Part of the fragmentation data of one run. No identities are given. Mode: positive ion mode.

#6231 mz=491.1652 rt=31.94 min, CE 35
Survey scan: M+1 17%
	312.247   0.06
	329.129   1.00
	371.151   0.72
	437.262   0.04
	455.169   0.41
	473.172   0.59

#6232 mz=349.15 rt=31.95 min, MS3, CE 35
	202.069   0.08
	229.083   0.89
	247.104   0.06
	259.145   0.04
	271.068   0.25
	276.094   0.14
	313.185   0.05
	314.248   0.04
	331.165   1.00
	332.155   0.55

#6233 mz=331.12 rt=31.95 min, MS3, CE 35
	229.283   0.14
	253.124   0.10
	254.083   0.18
	267.414   0.06
	271.141   1.00
	283.283   0.09
	285.278   0.09
	295.227   0.13
	296.220   0.05
	301.175   0.19
	313.248   0.24
	314.141   0.05

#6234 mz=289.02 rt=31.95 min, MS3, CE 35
	110.371   0.13
	125.066   0.11
	183.069   0.18
	189.100   0.59
	199.256   0.26
	225.074   0.11
	241.035   0.39
	252.860   0.64
	270.982   1.00

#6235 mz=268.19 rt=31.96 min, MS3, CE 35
	212.200   1.00

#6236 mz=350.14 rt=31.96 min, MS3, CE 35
	203.224   0.06
	229.071   0.14
	230.112   0.59
	247.909   0.07
	260.235   0.05
	272.086   0.25
	277.128   0.13
	314.231   0.04
	332.225   1.00
	333.261   0.44

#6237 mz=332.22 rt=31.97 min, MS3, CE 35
	223.227   0.06
	242.073   0.11
	253.188   0.05
	254.044   0.10
	255.060   0.09
	259.259   0.12
	268.366   0.04
	270.974   0.23
	272.150   1.00
	285.065   0.06
	286.069   0.20
	296.186   0.16
	302.198   0.28
	314.331   0.56

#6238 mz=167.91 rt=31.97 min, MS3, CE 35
	109.940   0.75
	122.057   0.09
	125.984   0.76
	127.080   0.11
	137.970   0.26
	140.113   0.12
	149.981   1.00

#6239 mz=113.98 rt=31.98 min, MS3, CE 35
	95.927   1.00

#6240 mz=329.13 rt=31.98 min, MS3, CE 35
	312.127   1.00

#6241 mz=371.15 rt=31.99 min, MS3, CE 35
	227.150   1.00
	245.063   0.17
	247.144   0.21
	353.110   0.18
	354.185   0.13

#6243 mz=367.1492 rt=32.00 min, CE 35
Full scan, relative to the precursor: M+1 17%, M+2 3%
	229.111   0.09
	271.088   0.04
	331.232   0.13
	349.128   1.00

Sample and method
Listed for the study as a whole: food metagenome, blank sample
Instrument: LTQ-FT (Thermo Fisher Scientific)
Sample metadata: organism: food metagenome; food: Honey
Project: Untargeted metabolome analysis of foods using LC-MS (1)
